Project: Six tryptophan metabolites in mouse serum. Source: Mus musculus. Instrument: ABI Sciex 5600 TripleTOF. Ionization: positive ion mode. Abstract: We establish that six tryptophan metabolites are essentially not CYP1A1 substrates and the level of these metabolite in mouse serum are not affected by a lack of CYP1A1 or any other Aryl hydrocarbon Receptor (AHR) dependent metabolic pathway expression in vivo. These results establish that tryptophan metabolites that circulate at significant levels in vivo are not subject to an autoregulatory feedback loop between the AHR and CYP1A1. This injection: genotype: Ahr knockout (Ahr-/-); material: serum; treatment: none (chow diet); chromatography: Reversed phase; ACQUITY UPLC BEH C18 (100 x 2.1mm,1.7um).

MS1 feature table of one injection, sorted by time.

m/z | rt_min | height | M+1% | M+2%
273.1454 | 0.17 | 9.4e1 | - | -
402.8085 | 0.17 | 4.9e1 | - | -
315.1800 | 0.22 | 3.3e1 | - | -
372.0998 | 0.26 | 8.1e1 | - | -
263.8646 | 0.30 | 4.9e1 | - | -
143.0804 | 0.30 | 3.5e1 | - | -
353.8670 | 0.39 | 8.6e1 | - | -
191.1045 | 0.39 | 7.7e1 | - | -
249.1835 | 0.43 | 9.6e1 | - | -
253.8341 | 0.48 | 1.0e2 | - | -
157.0842 | 0.48 | 6.9e1 | - | -
373.0998 | 0.48 | 6.7e1 | - | -
217.8614 | 0.48 | 5.7e1 | - | -
153.0539 | 0.48 | 3.5e1 | - | -
371.3145 | 0.52 | 1.2e2 | - | -
210.9261 | 0.52 | 1.2e2 | - | -
241.8835 | 0.52 | 9.5e1 | - | -
297.0835 | 0.52 | 8.6e1 | - | -
247.8957 | 0.52 | 8.6e1 | - | -
159.1122 | 0.52 | 6.9e1 | - | -
64.0040 | 0.52 | 4.0e1 | - | -
164.9195 | 0.52 | 3.9e1 | - | -
126.0563 | 0.52 | 3.2e1 | - | -
53.9388 | 0.52 | 3.1e1 | - | -
68.9811 | 0.52 | 2.4e1 | - | -
257.1477 | 0.56 | 1.3e2 | - | -
185.9249 | 0.56 | 6.1e1 | - | -
219.9002 | 0.56 | 5.4e1 | - | -
56.1557 | 0.56 | 5.1e1 | - | -
69.0130 | 0.56 | 4.6e1 | - | -
303.8829 | 0.61 | 8.5e1 | - | -
197.9107 | 0.61 | 5.7e1 | - | -
228.0850 | 0.61 | 4.0e1 | - | -
61.0285 | 0.61 | 3.8e1 | - | -
412.7648 | 0.65 | 1.6e2 | - | -
310.1124 | 0.65 | 8.1e1 | - | -
239.1624 | 0.65 | 6.4e1 | - | -
108.9613 | 0.65 | 5.9e1 | - | -
213.1449 | 0.65 | 5.1e1 | - | -
98.9843 | 0.69 | 3.5e1 | - | -
194.1182 | 0.74 | 5.6e2 | 23 | -
140.9938 | 0.74 | 7.3e1 | - | -
279.1624 | 0.74 | 5.7e1 | - | -
271.2635 | 0.74 | 3.5e1 | - | -
304.8935 | 0.78 | 1.0e2 | - | -
277.8609 | 0.78 | 8.8e1 | - | -
408.7889 | 0.78 | 8.6e1 | - | -
62.8657 | 0.78 | 7.6e1 | - | -
355.1110 | 0.78 | 7.2e1 | - | -
155.9718 | 0.78 | 3.8e1 | - | -
184.9862 | 0.82 | 8.9e1 | - | -
309.2020 | 0.87 | 1.2e2 | - | -
113.0624 | 0.87 | 1.1e2 | - | -
146.1649 | 0.91 | 6.9e2 | - | -
191.0760 | 0.99 | 9.7e2 | - | -
156.0413 | 1.04 | 7.2e2 | - | -
365.1057 | 1.12 | 1.1e3 | - | -
126.0212 | 1.12 | 9.3e2 | - | -
323.0105 | 1.12 | 6.2e2 | - | -
68.0111 | 1.17 | 9.7e2 | - | -
162.0752 | 1.17 | 2.4e2 | - | -
198.0931 | 1.21 | 3.2e2 | - | -
205.0820 | 1.21 | 2.2e2 | - | -
98.9836 | 1.25 | 5.2e2 | - | -
187.0578 | 1.25 | 3.9e2 | - | -
219.0331 | 1.25 | 3.3e2 | - | -
229.1192 | 1.30 | 4.5e2 | - | -
212.1039 | 1.30 | 2.6e2 | - | -
375.0520 | 1.34 | 4.2e2 | - | -
333.0867 | 1.38 | 1.3e3 | - | -
355.0688 | 1.38 | 5.3e2 | - | -
336.1415 | 1.38 | 3.8e2 | - | -
156.0764 | 1.38 | 3.3e2 | - | -
199.0705 | 1.38 | 2.4e2 | - | -
314.0832 | 1.47 | 6.9e2 | - | -
53.0132 | 1.47 | 3.6e2 | - | -
147.1126 | 1.47 | 1.7e2 | - | -
233.9831 | 1.51 | 1.2e3 | - | -
85.0285 | 1.51 | 6.3e2 | - | -
276.1211 | 1.56 | 1.1e3 | - | -
334.9709 | 1.56 | 5.9e2 | - | -
361.0029 | 1.60 | 5.3e2 | - | -
233.1135 | 1.64 | 1.0e3 | - | -
113.0335 | 1.64 | 8.5e2 | - | -
391.2844 | 1.64 | 4.6e2 | - | -
114.0556 | 1.64 | 2.8e2 | - | -
657.1228 | 1.69 | 1.1e3 | - | -
162.0757 | 1.69 | 2.6e2 | - | -
241.1555 | 1.73 | 6.2e2 | - | -
495.1395 | 1.77 | 8.6e2 | - | -
352.0107 | 1.77 | 3.1e2 | - | -
191.0408 | 1.77 | 2.1e2 | - | -
245.0631 | 1.81 | 9.4e2 | - | -
335.1246 | 1.81 | 2.6e2 | - | -
101.0031 | 1.81 | 8.4e1 | - | -
455.0904 | 1.86 | 1.1e3 | 25 | -
131.9293 | 1.86 | 2.5e2 | - | -
477.0716 | 1.86 | 1.5e2 | - | -
332.9606 | 1.86 | 1.1e2 | - | -
133.9265 | 1.86 | 1.0e2 | - | -
